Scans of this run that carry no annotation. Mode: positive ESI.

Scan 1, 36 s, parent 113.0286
50.013 [100.0], 51.022 [38.7], 52.016 [4.9], 58.995 [12.0],
71.932 [11.0]

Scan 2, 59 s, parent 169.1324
60.978 [42.4], 63.015 [92.6], 64.012 [39.6], 65.031 [66.8],
67.032 [100.0], 68.041 [70.6], 91.025 [40.4], 102.024 [48.8],
115.044 [78.0], 140.032 [39.8]

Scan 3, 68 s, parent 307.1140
53.029 [89.6], 68.041 [65.3], 70.936 [52.7], 77.026 [75.0],
84.069 [100.0], 107.060 [46.0], 115.042 [65.4], 145.057 [51.0],
191.047 [62.5], 219.053 [47.2]

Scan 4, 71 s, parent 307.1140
54.938 [73.2], 67.043 [45.8], 75.012 [43.1], 77.029 [100.0],
80.040 [50.5], 83.048 [53.2], 115.037 [86.1], 148.025 [44.2],
207.065 [60.2], 289.112 [47.8]

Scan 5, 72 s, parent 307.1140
65.030 [37.7], 66.035 [29.6], 77.029 [100.0], 91.041 [51.1],
92.036 [33.0], 93.039 [31.6], 103.039 [36.0], 107.035 [25.8],
108.032 [22.8], 117.042 [22.6]

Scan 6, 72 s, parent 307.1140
65.031 [72.9], 66.038 [40.1], 77.028 [100.0], 79.043 [33.5],
91.044 [33.6], 103.041 [36.6], 106.051 [44.9], 107.037 [51.7],
130.046 [49.9], 231.062 [57.5]

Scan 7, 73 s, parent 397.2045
92.012 [8.9], 107.024 [6.6], 119.045 [5.7], 120.015 [6.6],
134.030 [100.0], 135.028 [6.6], 150.981 [6.2], 165.002 [12.6],
167.003 [8.6], 182.027 [25.3]

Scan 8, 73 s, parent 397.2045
57.026 [23.5], 71.005 [14.6], 107.023 [14.9], 108.026 [27.2],
109.035 [13.2], 134.029 [100.0], 135.035 [17.6], 165.001 [18.0],
167.009 [13.3], 182.030 [19.3]

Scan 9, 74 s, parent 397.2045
67.046 [32.4], 73.019 [30.2], 106.052 [21.7], 107.020 [25.6],
134.030 [100.0], 149.982 [27.8], 151.994 [29.7], 165.002 [29.5],
182.027 [30.9], 183.054 [25.4]

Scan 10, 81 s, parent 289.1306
55.011 [14.1], 77.027 [24.9], 128.043 [24.4], 130.047 [17.3],
228.047 [15.9], 229.056 [21.1], 241.054 [24.9], 255.057 [100.0],
256.065 [68.5], 268.060 [13.9]

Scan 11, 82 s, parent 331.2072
57.064 [69.6], 77.030 [100.0], 91.044 [28.0], 115.044 [43.7],
140.029 [21.7], 167.052 [27.9], 187.039 [23.6], 214.051 [24.0],
215.029 [25.8], 241.062 [23.3]

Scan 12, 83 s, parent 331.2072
68.006 [78.2], 69.061 [92.7], 71.042 [77.3], 91.040 [88.9],
130.051 [88.2], 142.055 [100.0], 143.054 [86.0], 183.043 [89.2],
186.033 [91.7], 200.080 [82.7]

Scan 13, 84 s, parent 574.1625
55.011 [19.7], 86.049 [18.1], 86.089 [13.8], 98.048 [100.0],
99.043 [13.7], 99.053 [12.7], 112.060 [16.2], 122.041 [11.3],
196.071 [19.8], 241.069 [33.4]

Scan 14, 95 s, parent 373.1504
65.034 [43.2], 77.040 [65.2], 95.022 [46.2], 95.058 [100.0],
130.064 [47.2], 144.080 [57.3], 152.065 [48.4], 154.065 [51.4],
167.062 [44.5], 173.014 [47.6]

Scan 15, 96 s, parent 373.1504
91.052 [72.1], 105.073 [33.3], 107.058 [48.7], 130.061 [27.0],
134.082 [32.7], 140.054 [31.0], 145.083 [100.0], 227.067 [30.9],
255.076 [26.7], 256.092 [26.8]

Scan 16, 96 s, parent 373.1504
55.045 [48.2], 71.054 [80.0], 93.057 [51.4], 105.056 [74.1],
106.036 [78.8], 121.011 [40.6], 128.040 [44.9], 134.039 [100.0],
144.061 [55.3], 258.070 [47.1]

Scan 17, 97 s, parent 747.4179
172.040 [26.7], 193.094 [34.2], 265.028 [39.5], 323.123 [37.0],
405.115 [82.6], 420.126 [100.0], 421.130 [29.1], 423.118 [27.3],
506.199 [34.4], 605.195 [39.5]

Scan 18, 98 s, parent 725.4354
56.042 [49.7], 71.076 [31.0], 84.071 [70.9], 185.063 [31.7],
337.169 [29.3], 339.179 [100.0], 380.163 [62.5], 383.159 [52.3],
466.228 [49.4], 467.234 [30.4]

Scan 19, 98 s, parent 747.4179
122.069 [37.1], 180.054 [34.6], 207.066 [37.5], 221.119 [31.5],
322.186 [37.4], 377.186 [32.8], 405.187 [49.9], 420.197 [100.0],
423.199 [36.6], 747.425 [35.2]

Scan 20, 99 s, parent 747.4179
146.056 [63.1], 267.162 [69.5], 320.117 [56.2], 403.222 [59.9],
405.186 [71.6], 420.200 [100.0], 423.202 [75.0], 449.176 [58.3],
541.286 [53.8], 747.414 [87.4]

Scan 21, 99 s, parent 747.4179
185.057 [69.5], 247.032 [78.8], 281.063 [53.2], 288.066 [56.7],
339.179 [63.6], 375.075 [81.2], 405.137 [100.0], 420.143 [73.2],
549.208 [71.4], 605.226 [71.5]

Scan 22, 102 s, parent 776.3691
130.061 [56.2], 135.956 [59.0], 150.946 [56.8], 192.005 [71.0],
222.047 [60.5], 223.110 [65.7], 235.049 [86.7], 251.094 [61.2],
301.082 [57.1], 403.165 [100.0]

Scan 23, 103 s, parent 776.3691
84.078 [67.5], 140.065 [92.0], 148.072 [80.8], 203.078 [62.7],
207.104 [59.5], 219.017 [100.0], 232.103 [90.4], 305.062 [75.3],
318.174 [77.5], 335.048 [81.1]

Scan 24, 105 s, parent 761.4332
166.056 [24.9], 185.063 [44.7], 207.041 [24.8], 213.060 [25.4],
265.039 [29.9], 363.145 [27.0], 419.162 [69.9], 434.163 [100.0],
435.170 [33.1], 564.238 [25.2]

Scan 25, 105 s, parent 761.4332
84.082 [77.3], 185.085 [72.5], 225.078 [73.4], 252.079 [76.8],
361.192 [65.2], 419.214 [84.8], 420.206 [66.6], 434.223 [86.1],
619.326 [100.0], 761.430 [83.4]

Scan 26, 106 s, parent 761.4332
84.082 [100.0], 107.044 [56.2], 165.099 [74.3], 194.073 [62.8],
306.086 [59.1], 419.203 [69.2], 434.223 [98.4], 437.211 [59.7],
619.319 [97.1], 761.440 [64.7]

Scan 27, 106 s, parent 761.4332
135.076 [34.9], 263.063 [40.8], 265.037 [38.3], 337.168 [38.4],
419.161 [100.0], 429.119 [31.8], 434.173 [54.3], 476.129 [29.9],
601.248 [42.2], 619.244 [47.2]

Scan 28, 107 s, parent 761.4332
59.042 [44.2], 84.072 [36.9], 128.010 [37.6], 207.044 [36.7],
353.206 [40.7], 381.190 [32.8], 419.167 [100.0], 434.171 [85.1],
589.253 [35.9], 601.241 [36.2]

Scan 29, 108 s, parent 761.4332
84.080 [75.4], 100.071 [54.9], 207.058 [48.3], 219.058 [57.4],
434.217 [57.8], 507.048 [53.4], 589.283 [57.0], 589.313 [83.3],
601.307 [52.4], 761.428 [100.0]

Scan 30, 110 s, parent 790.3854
203.053 [100.0], 221.022 [58.3], 249.103 [72.1], 258.976 [44.2],
276.018 [73.3], 289.076 [55.9], 317.037 [48.4], 336.137 [49.3],
345.005 [49.9], 400.039 [54.9]

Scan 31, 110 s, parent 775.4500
84.068 [32.8], 165.083 [51.0], 185.062 [36.1], 322.148 [41.3],
433.171 [54.2], 448.181 [100.0], 451.173 [57.5], 451.193 [38.7],
521.260 [31.7], 615.252 [46.7]

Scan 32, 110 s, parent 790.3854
179.974 [91.8], 203.053 [78.1], 247.991 [87.0], 289.087 [73.5],
290.029 [79.1], 334.168 [72.3], 335.059 [100.0], 361.194 [74.1],
431.105 [71.3], 531.103 [98.5]

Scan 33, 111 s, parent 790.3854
117.027 [57.1], 165.083 [100.0], 177.062 [79.9], 203.051 [72.5],
203.978 [67.4], 204.984 [75.3], 207.079 [60.8], 234.091 [59.8],
287.066 [66.3], 344.016 [71.8]

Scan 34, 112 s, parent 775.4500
84.072 [51.0], 165.082 [50.7], 263.061 [34.8], 418.152 [32.9],
433.175 [67.7], 448.184 [100.0], 552.271 [33.7], 615.256 [37.1],
616.254 [46.4], 674.320 [33.3]

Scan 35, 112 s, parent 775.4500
185.069 [35.1], 368.210 [33.3], 433.175 [87.5], 448.184 [100.0],
449.185 [34.2], 451.187 [60.4], 577.247 [52.5], 603.255 [35.3],
615.255 [37.1], 633.266 [37.7]

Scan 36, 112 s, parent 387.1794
51.018 [2.3], 55.047 [2.6], 77.030 [28.9], 78.033 [1.9],
79.044 [29.2], 91.042 [6.7], 103.042 [13.1], 104.047 [3.0],
105.058 [100.0], 106.060 [9.5]

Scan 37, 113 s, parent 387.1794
70.057 [1.9], 77.029 [29.2], 78.033 [3.8], 79.044 [28.3],
91.042 [11.1], 93.055 [2.8], 103.041 [15.4], 104.042 [4.9],
105.058 [100.0], 106.060 [4.1]

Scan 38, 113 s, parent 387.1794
51.017 [11.1], 77.030 [48.1], 78.032 [5.8], 79.044 [50.8],
80.049 [4.3], 91.042 [7.1], 102.030 [3.7], 103.042 [21.9],
105.057 [100.0], 106.061 [9.2]

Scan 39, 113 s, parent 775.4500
59.041 [71.1], 185.062 [56.7], 311.077 [70.8], 364.131 [44.3],
372.096 [47.8], 433.170 [66.1], 433.185 [66.1], 447.126 [51.2],
448.182 [100.0], 757.345 [49.5]

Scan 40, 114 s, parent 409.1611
55.047 [100.0], 58.057 [41.3], 61.018 [42.5], 73.019 [43.7],
79.041 [37.0], 107.051 [36.7], 124.064 [32.6], 169.066 [70.8],
212.064 [49.2], 309.047 [32.6]

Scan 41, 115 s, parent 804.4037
122.041 [50.6], 163.062 [79.7], 203.056 [76.6], 261.088 [55.7],
263.996 [56.4], 276.026 [69.1], 290.027 [54.3], 302.021 [64.2],
303.004 [100.0], 317.013 [47.6]

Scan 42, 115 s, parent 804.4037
106.047 [62.6], 203.058 [75.5], 205.069 [61.2], 207.084 [100.0],
230.999 [59.3], 247.972 [58.4], 275.012 [88.2], 279.093 [85.9],
288.981 [65.0], 332.108 [63.4]

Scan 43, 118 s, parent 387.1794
51.017 [5.6], 77.029 [42.2], 78.032 [3.8], 79.045 [55.6],
84.072 [3.1], 91.046 [5.4], 103.042 [19.5], 104.048 [3.0],
105.057 [100.0], 106.061 [3.5]

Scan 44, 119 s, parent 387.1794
51.031 [5.1], 53.047 [4.1], 77.052 [48.5], 79.067 [65.1],
80.071 [5.3], 91.069 [3.2], 103.073 [20.1], 105.061 [2.5],
105.088 [100.0], 106.092 [12.7]

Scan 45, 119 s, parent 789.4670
56.056 [47.0], 87.111 [32.4], 389.235 [40.7], 419.312 [34.9],
447.314 [100.0], 462.325 [54.4], 463.332 [36.5], 575.366 [62.7],
591.421 [42.7], 647.468 [48.7]

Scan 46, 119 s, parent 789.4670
84.094 [99.3], 98.115 [59.5], 185.116 [46.4], 240.132 [45.4],
447.314 [68.8], 447.333 [51.5], 462.331 [100.0], 489.413 [45.7],
565.431 [50.5], 647.469 [67.5]

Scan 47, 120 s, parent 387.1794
51.032 [4.7], 77.051 [34.3], 78.053 [3.2], 79.067 [34.8],
80.071 [2.0], 91.069 [7.5], 103.070 [19.2], 104.073 [2.8],
105.088 [100.0], 106.092 [9.0]

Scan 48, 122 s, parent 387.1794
51.032 [4.7], 66.057 [2.2], 77.053 [43.6], 78.056 [2.3],
79.068 [31.4], 80.073 [6.9], 91.070 [11.0], 103.072 [13.4],
105.089 [100.0], 106.092 [10.6]

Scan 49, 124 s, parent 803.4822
84.074 [93.5], 205.067 [57.8], 447.126 [56.5], 461.200 [100.0],
476.209 [84.1], 477.205 [71.3], 574.198 [54.5], 631.290 [84.8],
643.285 [76.7], 661.290 [60.5]

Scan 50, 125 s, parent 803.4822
84.070 [54.8], 265.045 [47.3], 461.199 [94.7], 476.212 [100.0],
480.238 [39.9], 504.230 [51.0], 522.294 [41.3], 643.283 [44.7],
644.289 [45.2], 661.293 [65.6]

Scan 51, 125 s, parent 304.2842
56.043 [100.0], 57.061 [11.1], 65.028 [9.7], 83.077 [24.9],
84.951 [7.6], 88.065 [48.6], 168.052 [13.1], 174.007 [10.2],
178.052 [15.7], 187.063 [8.3]

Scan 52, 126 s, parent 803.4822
177.078 [36.7], 185.068 [45.5], 249.057 [37.1], 432.113 [53.3],
432.232 [38.6], 461.204 [100.0], 476.217 [59.4], 597.287 [43.1],
605.268 [57.2], 661.303 [45.1]

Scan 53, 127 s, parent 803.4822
84.070 [84.2], 207.041 [56.7], 222.001 [57.7], 284.086 [61.9],
405.216 [58.4], 432.132 [63.6], 432.162 [62.7], 440.248 [56.7],
461.206 [100.0], 476.224 [67.5]

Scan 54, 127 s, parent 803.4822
387.958 [38.5], 432.124 [37.2], 461.216 [83.0], 476.217 [100.0],
477.222 [42.7], 479.220 [45.3], 631.294 [38.7], 643.288 [62.2],
661.300 [96.5], 662.300 [51.6]

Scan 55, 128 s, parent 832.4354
122.042 [100.0], 230.991 [77.2], 249.091 [68.6], 276.992 [93.8],
305.022 [64.0], 317.011 [66.4], 334.169 [66.0], 403.247 [83.7],
457.161 [99.4], 613.998 [62.5]

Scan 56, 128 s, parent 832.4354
150.049 [55.4], 165.081 [58.2], 194.056 [59.6], 203.056 [83.9],
218.991 [77.9], 275.010 [70.0], 303.007 [100.0], 305.019 [73.3],
317.015 [59.0], 475.164 [90.8]

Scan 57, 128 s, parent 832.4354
164.035 [79.2], 202.995 [46.9], 205.012 [82.7], 248.924 [44.5],
260.918 [45.0], 275.936 [100.0], 288.993 [73.7], 316.922 [43.6],
403.125 [45.7], 473.016 [51.7]

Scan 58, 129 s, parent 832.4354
202.996 [73.3], 205.013 [51.9], 230.922 [52.6], 248.921 [69.4],
249.018 [47.7], 302.913 [100.0], 316.935 [56.5], 318.932 [56.8],
334.070 [81.0], 403.128 [55.7]

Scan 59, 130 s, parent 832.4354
69.067 [43.0], 203.076 [43.9], 233.033 [59.4], 264.024 [100.0],
276.058 [47.0], 305.047 [81.3], 306.052 [51.7], 320.055 [49.1],
320.205 [44.9], 473.208 [52.1]

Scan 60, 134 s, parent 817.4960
59.050 [26.4], 165.097 [22.3], 350.209 [19.5], 432.181 [20.1],
475.263 [37.1], 490.284 [22.4], 645.365 [20.7], 657.361 [19.8],
675.382 [30.1], 817.495 [100.0]

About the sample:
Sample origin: Antarctic bacteria
Acquired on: Agilent QTOF
Preparation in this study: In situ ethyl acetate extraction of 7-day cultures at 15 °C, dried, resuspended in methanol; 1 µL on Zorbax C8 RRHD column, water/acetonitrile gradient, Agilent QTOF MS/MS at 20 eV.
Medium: IMA
Project: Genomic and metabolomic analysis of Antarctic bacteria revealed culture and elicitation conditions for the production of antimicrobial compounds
